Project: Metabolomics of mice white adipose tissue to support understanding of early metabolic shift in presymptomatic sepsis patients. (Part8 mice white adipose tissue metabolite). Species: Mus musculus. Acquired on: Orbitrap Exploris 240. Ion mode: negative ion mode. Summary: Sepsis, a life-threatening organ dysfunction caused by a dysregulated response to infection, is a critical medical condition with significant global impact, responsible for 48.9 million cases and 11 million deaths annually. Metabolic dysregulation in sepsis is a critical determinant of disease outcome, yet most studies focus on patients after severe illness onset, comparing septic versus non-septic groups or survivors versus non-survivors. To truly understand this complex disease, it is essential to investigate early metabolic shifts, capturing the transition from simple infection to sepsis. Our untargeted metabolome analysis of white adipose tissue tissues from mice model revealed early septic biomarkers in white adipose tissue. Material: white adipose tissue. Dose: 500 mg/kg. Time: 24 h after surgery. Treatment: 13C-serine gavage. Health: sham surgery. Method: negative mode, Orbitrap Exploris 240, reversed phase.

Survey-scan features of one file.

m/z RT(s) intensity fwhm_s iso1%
347.832 2 1.1e5 6 -
466.817 3 9.3e4 14 -
209.922 3 2.7e4 5 -
169.925 4 1.3e5 8 -
131.952 4 5.5e4 12 -
133.907 5 9.5e4 36 -
148.879 5 4.8e4 7 -
232.931 5 7.7e4 19 -
219.952 5 6.6e4 13 -
305.870 5 4.0e4 6 -
257.819 6 2.6e4 4 -
496.790 7 5.4e4 16 -
339.838 7 4.5e4 17 -
162.934 7 3.0e4 12 -
492.795 7 3.0e4 50 -
554.720 8 8.5e4 13 20
138.907 8 7.9e4 20 -
611.718 8 6.6e4 13 -
484.789 8 5.7e4 20 -
654.720 8 4.5e4 16 -
134.914 8 2.7e4 13 -
188.933 9 9.9e4 14 -
274.859 9 8.7e4 52 21
362.875 9 7.2e4 60 -
498.785 9 5.7e4 55 -
252.830 9 4.9e4 15 -
408.789 9 4.3e4 16 -
420.790 9 3.7e4 13 -
294.869 9 2.9e4 20 -
182.897 9 1.1e5 36 -
494.790 9 1.1e5 44 31
453.786 9 8.7e4 55 -
334.864 9 8.0e4 12 -
533.775 9 2.8e4 9 -
102.934 10 9.5e4 64 -
349.868 10 8.1e4 20 -
330.887 10 7.9e4 15 -
100.904 10 6.8e4 14 -
337.861 10 5.5e4 15 -
92.920 10 5.3e4 18 -
280.869 10 4.1e4 16 -
214.879 10 2.7e4 6 -
658.716 10 2.7e4 18 -
210.885 11 6.0e4 41 -
188.942 11 5.3e4 57 -
184.957 12 7.5e4 18 -
482.790 12 7.1e4 15 -
117.936 12 4.0e4 10 -
447.815 12 3.5e4 15 -
209.927 12 3.3e4 25 -
159.887 14 8.2e4 25 -
236.759 14 7.1e4 13 -
207.919 14 7.0e4 21 -
255.770 14 6.1e4 21 -
263.866 14 4.8e4 57 -
198.803 14 4.4e4 10 -
476.818 14 3.9e4 15 -
562.728 14 3.8e4 28 -
196.805 14 3.7e4 10 -
257.768 14 3.6e4 19 -
300.832 14 3.1e4 13 -
126.952 14 2.9e4 38 -
172.868 14 1.2e5 41 -
196.941 14 1.1e5 43 -
128.878 14 9.9e4 27 -
138.860 14 9.6e4 25 -
336.835 14 5.9e4 37 -
253.773 14 3.3e4 14 -
416.797 15 8.3e4 39 29
178.880 15 7.8e4 23 -
298.835 15 7.3e4 17 -
343.870 15 3.6e4 39 -
564.726 15 3.3e4 11 -
123.911 15 3.0e4 17 -
486.787 15 2.7e4 33 -
159.869 16 1.3e5 31 -
200.933 16 8.1e4 43 -
172.937 16 4.8e4 34 -
169.945 16 3.7e4 37 -
324.835 16 3.2e4 10 -
178.815 16 2.8e4 24 -
197.940 16 1.2e5 42 -
342.871 16 4.8e4 20 -
142.947 17 5.4e4 37 -
270.866 17 4.3e4 37 -
260.838 17 3.7e4 28 -
599.718 17 3.1e4 44 -
301.885 17 3.1e4 20 -
345.868 18 4.2e4 18 -
414.801 18 3.3e4 13 -
363.876 18 2.6e4 26 -
171.941 18 3.1e4 30 -
168.946 19 4.0e4 42 -
462.797 19 3.2e4 46 -
320.859 20 3.0e4 16 -
199.936 21 7.0e4 39 -
188.908 21 3.0e4 41 -
215.926 22 4.2e4 41 -
387.794 22 3.4e4 16 -
461.795 24 1.3e5 52 -
459.799 24 3.2e4 36 -
98.957 25 2.8e4 27 -
334.838 27 1.3e5 40 -
418.796 27 3.7e4 51 -
424.805 27 3.5e4 28 -
141.868 27 2.9e4 57 -
346.865 30 5.0e4 57 -
315.864 31 1.0e5 46 -
161.926 31 4.1e4 53 -
195.907 31 4.1e4 42 -
464.796 33 2.9e4 41 -
566.722 35 2.8e4 19 -
205.936 36 5.3e4 49 -
320.864 36 2.8e4 31 -
277.877 36 2.6e4 30 -
159.894 39 3.5e4 41 -
126.874 40 3.1e4 37 -
463.794 42 1.1e5 53 -
133.907 42 1.1e5 10 -
158.908 42 4.3e4 36 -
177.845 42 3.4e4 22 -
223.839 45 2.8e4 50 -
169.907 47 6.2e4 49 -
303.913 47 5.2e4 29 -
197.808 47 7.4e4 16 -
165.844 47 6.2e4 25 -
122.894 47 4.9e4 46 -
141.912 47 4.6e4 28 -
228.897 47 3.1e4 15 -
203.844 47 2.8e4 17 -
218.868 47 2.7e4 20 -
257.819 48 4.5e4 36 -
265.851 49 4.6e4 37 -
129.867 50 1.3e5 34 -
133.907 50 1.1e5 15 -
123.878 50 8.1e4 37 -
145.881 50 5.3e4 42 -
85.947 50 4.4e4 21 -
171.879 50 4.3e4 18 -
283.856 50 4.3e4 19 -
500.784 50 3.8e4 43 -
455.759 50 3.5e4 21 -
216.871 50 3.3e4 15 -
173.876 50 2.7e4 46 -
159.860 51 3.0e4 18 -
247.885 51 2.7e4 51 -
100.934 52 1.3e5 13 -
213.873 52 9.8e4 38 -
148.879 52 8.2e4 31 -
275.919 52 6.4e4 28 -
173.926 52 6.3e4 21 -
119.908 52 3.6e4 16 -
191.867 52 2.8e4 7 -
150.876 52 2.7e4 33 -
242.888 53 5.2e4 26 -
238.875 54 1.0e5 28 -
143.884 54 8.7e4 38 -
293.885 54 7.3e4 15 -
352.853 54 7.2e4 57 -
252.916 54 6.3e4 62 -
265.890 54 6.0e4 18 -
155.910 54 5.5e4 50 -
210.879 54 3.9e4 23 -
240.872 54 3.8e4 28 -
199.805 54 3.1e4 25 -
224.921 54 2.7e4 13 -
223.902 55 1.2e5 46 -
195.811 55 5.5e4 17 -
228.846 55 4.9e4 18 -
230.843 55 4.0e4 15 -
221.842 56 1.2e5 48 -
267.848 56 2.9e4 44 -
255.822 56 5.3e4 28 -
164.836 58 5.9e4 49 -
455.786 58 3.6e4 55 -
208.934 58 2.7e4 8 -
246.965 59 4.3e4 10 -
190.889 60 2.9e4 15 -
178.949 61 1.1e5 4 -
248.904 61 9.0e4 34 -
220.909 61 6.2e4 34 -
421.841 61 4.8e4 3 -
328.894 61 4.3e4 4 -
157.863 61 3.7e4 29 -
342.824 61 3.4e4 4 -
296.877 61 3.4e4 3 -
324.882 61 3.2e4 4 -
452.844 61 2.7e4 3 -
332.796 61 2.7e4 5 -
468.817 61 2.7e4 3 -
567.772 61 2.7e4 3 -
134.875 61 1.1e5 4 -
272.959 61 8.6e4 3 -
466.816 61 8.1e4 4 -
418.894 61 7.6e4 3 -
365.884 61 7.2e4 4 -
310.857 61 6.4e4 4 -
180.862 61 6.3e4 4 -
564.828 61 6.2e4 3 -
294.880 61 5.6e4 4 -
